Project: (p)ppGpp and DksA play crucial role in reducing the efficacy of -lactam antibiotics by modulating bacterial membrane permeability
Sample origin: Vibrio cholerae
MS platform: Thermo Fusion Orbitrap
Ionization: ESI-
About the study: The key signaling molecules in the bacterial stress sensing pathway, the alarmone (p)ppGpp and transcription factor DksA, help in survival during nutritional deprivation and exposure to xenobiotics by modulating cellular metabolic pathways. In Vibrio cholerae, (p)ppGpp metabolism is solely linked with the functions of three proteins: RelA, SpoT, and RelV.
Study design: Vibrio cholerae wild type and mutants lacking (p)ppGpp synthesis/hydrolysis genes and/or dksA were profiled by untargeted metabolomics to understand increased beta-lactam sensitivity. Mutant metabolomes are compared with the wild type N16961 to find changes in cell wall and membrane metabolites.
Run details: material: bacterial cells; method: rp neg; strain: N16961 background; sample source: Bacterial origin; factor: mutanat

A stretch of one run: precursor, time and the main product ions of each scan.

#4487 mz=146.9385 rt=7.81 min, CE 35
strong (>30%): 61.988

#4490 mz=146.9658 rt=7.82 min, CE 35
strong (>30%): 61.988

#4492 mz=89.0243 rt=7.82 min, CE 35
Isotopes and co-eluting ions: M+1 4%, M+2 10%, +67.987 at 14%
strong (>30%): 89.024
medium (5-30%): 59.487 64.820 64.883 65.538 86.036 86.360

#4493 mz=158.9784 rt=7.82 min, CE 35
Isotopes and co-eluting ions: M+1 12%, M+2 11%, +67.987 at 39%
strong (>30%): 102.988 130.983
medium (5-30%): 68.995 102.073 120.068

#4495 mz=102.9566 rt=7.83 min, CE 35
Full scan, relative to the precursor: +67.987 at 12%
strong (>30%): 53.236 68.812 69.078 73.845 94.941 98.093

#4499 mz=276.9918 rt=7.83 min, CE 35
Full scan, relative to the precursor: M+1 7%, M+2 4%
strong (>30%): 192.989
medium (5-30%): 61.988 71.010 178.117 195.244 208.936 212.995 255.085
weak (<5%): 108.091 158.950 177.840 179.150

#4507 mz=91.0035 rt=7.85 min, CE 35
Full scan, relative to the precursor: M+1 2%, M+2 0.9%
strong (>30%): 51.819 51.956 54.552 58.830 60.393 71.357 78.721 88.170

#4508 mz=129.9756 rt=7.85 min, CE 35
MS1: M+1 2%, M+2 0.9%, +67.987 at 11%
strong (>30%): 61.988
weak (<5%): 51.643 53.792 62.366 80.061 106.890

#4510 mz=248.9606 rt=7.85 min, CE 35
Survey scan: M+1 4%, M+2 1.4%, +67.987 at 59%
strong (>30%): 112.985
medium (5-30%): 92.920
weak (<5%): 73.769 95.821 119.565 146.334 217.647

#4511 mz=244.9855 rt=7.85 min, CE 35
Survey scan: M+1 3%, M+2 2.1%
strong (>30%): 180.989
medium (5-30%): 61.988 68.995
weak (<5%): 66.085

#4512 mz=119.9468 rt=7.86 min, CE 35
strong (>30%): 61.988
medium (5-30%): 63.049 63.092 66.987 67.954 105.986

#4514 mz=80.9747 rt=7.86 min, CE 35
strong (>30%): 51.910 56.166 57.180 58.719 58.735 63.078 63.305 65.586 68.351 71.235 74.267 77.057 77.719

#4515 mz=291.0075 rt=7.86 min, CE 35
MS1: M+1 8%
strong (>30%): 116.996 166.992 186.999 207.004
medium (5-30%): 61.988 65.969 87.005 92.039 97.999 145.110 156.889 162.017 171.794 249.266

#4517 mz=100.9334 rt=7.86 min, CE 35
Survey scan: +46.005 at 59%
strong (>30%): 57.034 65.521 73.036 77.351 79.651 82.124 82.787 86.496 88.023 91.247 91.631

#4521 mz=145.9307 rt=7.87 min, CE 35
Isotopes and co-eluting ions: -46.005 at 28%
strong (>30%): 61.988
medium (5-30%): 50.760 53.224 58.017 64.237 67.003 87.843 112.712 116.763 131.781 137.645

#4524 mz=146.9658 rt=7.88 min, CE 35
strong (>30%): 61.988

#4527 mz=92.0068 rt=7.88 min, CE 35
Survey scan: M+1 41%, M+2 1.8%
strong (>30%): 60.281 65.610 68.857 72.416 73.403 82.596

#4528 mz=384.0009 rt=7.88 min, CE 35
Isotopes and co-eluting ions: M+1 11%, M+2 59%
strong (>30%): 61.988 112.985
medium (5-30%): 136.909 321.004
weak (<5%): 79.059 93.090 119.947 179.067 180.899 215.867 257.033 293.875

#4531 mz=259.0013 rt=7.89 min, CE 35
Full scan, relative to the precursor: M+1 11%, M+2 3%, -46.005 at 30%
strong (>30%): 102.948 146.938 154.992 174.998
medium (5-30%): 52.893 55.038 58.062 58.959 61.988 82.947 108.105 175.169 195.005 214.096

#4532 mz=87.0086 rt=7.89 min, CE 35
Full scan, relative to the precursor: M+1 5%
strong (>30%): 61.896 71.957 75.019

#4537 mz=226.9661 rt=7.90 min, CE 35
strong (>30%): 92.995 102.988 130.983 142.992 158.978 162.998
medium (5-30%): 67.064 179.092 184.208

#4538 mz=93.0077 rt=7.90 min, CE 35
strong (>30%): 55.118 57.000 60.366 67.257 68.395 83.968 85.119

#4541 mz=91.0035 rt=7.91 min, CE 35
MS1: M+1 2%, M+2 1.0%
strong (>30%): 56.905 63.983

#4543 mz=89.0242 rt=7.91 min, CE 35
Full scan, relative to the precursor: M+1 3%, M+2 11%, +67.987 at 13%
strong (>30%): 89.024
medium (5-30%): 57.067 59.013 75.887

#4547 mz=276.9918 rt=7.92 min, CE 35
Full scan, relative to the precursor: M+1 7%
strong (>30%): 192.989
medium (5-30%): 61.988
weak (<5%): 66.955 75.961 77.981 147.026

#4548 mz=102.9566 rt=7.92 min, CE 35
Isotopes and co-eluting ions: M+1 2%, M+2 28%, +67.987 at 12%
strong (>30%): 65.628 66.448 68.462 69.501 86.406 86.930

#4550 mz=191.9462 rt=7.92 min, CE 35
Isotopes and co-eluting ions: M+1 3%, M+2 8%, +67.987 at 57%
strong (>30%): 61.988
medium (5-30%): 64.905 77.949 81.082 84.991 87.101 95.942

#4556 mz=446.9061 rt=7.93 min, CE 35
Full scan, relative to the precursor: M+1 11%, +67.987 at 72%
strong (>30%): 146.961 174.956
medium (5-30%): 54.021 149.990 150.004 150.018 157.879 242.943 274.885

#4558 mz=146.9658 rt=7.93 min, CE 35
strong (>30%): 61.988

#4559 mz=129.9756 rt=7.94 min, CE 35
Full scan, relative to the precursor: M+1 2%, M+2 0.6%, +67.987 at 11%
strong (>30%): 61.988
weak (<5%): 96.183

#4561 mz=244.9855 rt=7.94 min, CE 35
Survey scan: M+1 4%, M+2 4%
strong (>30%): 180.989
medium (5-30%): 61.988 68.995 71.893
weak (<5%): 50.054 89.020 109.020 153.848 157.963 165.821

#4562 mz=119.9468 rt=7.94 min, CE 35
strong (>30%): 61.988
medium (5-30%): 52.016 96.953 99.892 102.871 112.117 112.926

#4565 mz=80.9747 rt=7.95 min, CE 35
strong (>30%): 53.717 57.123 58.365 58.673 59.171 60.066 65.885 72.385

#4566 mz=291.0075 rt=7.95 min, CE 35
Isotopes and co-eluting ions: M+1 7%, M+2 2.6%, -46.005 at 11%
strong (>30%): 116.995 166.992 186.999 207.005
medium (5-30%): 61.988 92.995 201.202 259.994

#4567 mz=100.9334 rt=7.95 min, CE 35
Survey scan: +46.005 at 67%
strong (>30%): 60.649 70.290 72.571 80.706 81.466 81.841 82.796 91.137 97.614

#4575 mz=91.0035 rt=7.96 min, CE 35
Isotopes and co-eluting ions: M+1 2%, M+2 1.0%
strong (>30%): 50.203 51.953 54.400 55.743 64.724 67.881 71.951 74.664 75.397

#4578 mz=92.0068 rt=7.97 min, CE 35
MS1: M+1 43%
strong (>30%): 50.187 52.661 57.219 61.884 62.946 85.368

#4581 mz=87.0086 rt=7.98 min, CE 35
strong (>30%): 73.643 74.771

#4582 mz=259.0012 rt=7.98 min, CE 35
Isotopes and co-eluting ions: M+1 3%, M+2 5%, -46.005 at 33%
strong (>30%): 61.988 102.949 146.938 154.992 174.999
medium (5-30%): 60.919 81.920 121.976 195.004 200.165 203.980 221.840

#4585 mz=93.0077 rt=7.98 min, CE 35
strong (>30%): 50.314 52.227 57.941 73.612 77.827 79.816

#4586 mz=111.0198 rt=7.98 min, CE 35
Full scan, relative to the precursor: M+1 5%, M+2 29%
strong (>30%): 60.998 79.957 90.155 111.019

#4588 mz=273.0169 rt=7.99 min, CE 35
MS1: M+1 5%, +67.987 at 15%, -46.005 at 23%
strong (>30%): 50.959 58.974 61.988 108.848 128.995 149.002 169.008 238.141

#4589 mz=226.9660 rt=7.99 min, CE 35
strong (>30%): 92.995 102.988 130.983 142.992 158.978 162.999
medium (5-30%): 176.985 223.263

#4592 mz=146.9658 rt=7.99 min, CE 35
strong (>30%): 61.988

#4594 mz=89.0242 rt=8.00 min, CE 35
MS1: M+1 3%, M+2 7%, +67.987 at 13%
strong (>30%): 89.024
medium (5-30%): 62.288 62.785 83.161 89.021

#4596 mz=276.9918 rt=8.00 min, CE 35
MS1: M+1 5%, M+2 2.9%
strong (>30%): 192.989
medium (5-30%): 61.988 212.996
weak (<5%): 53.034 68.900 108.863 131.928 162.999 187.111 191.963 208.937

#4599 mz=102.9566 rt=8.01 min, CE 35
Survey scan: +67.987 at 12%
strong (>30%): 65.604 71.210 75.486 76.293 79.704 95.909

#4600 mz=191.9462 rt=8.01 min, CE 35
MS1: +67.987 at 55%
strong (>30%): 61.988
medium (5-30%): 88.028 135.918 175.119 189.773

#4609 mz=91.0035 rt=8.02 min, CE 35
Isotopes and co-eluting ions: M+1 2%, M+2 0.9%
strong (>30%): 50.551 51.994 66.829 82.440

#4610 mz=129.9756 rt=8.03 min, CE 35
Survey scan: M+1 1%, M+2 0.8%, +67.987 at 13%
strong (>30%): 61.988
weak (<5%): 56.963

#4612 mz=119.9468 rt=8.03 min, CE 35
strong (>30%): 61.988
medium (5-30%): 52.700 60.384 63.650 83.025 87.375 112.846
weak (<5%): 91.852
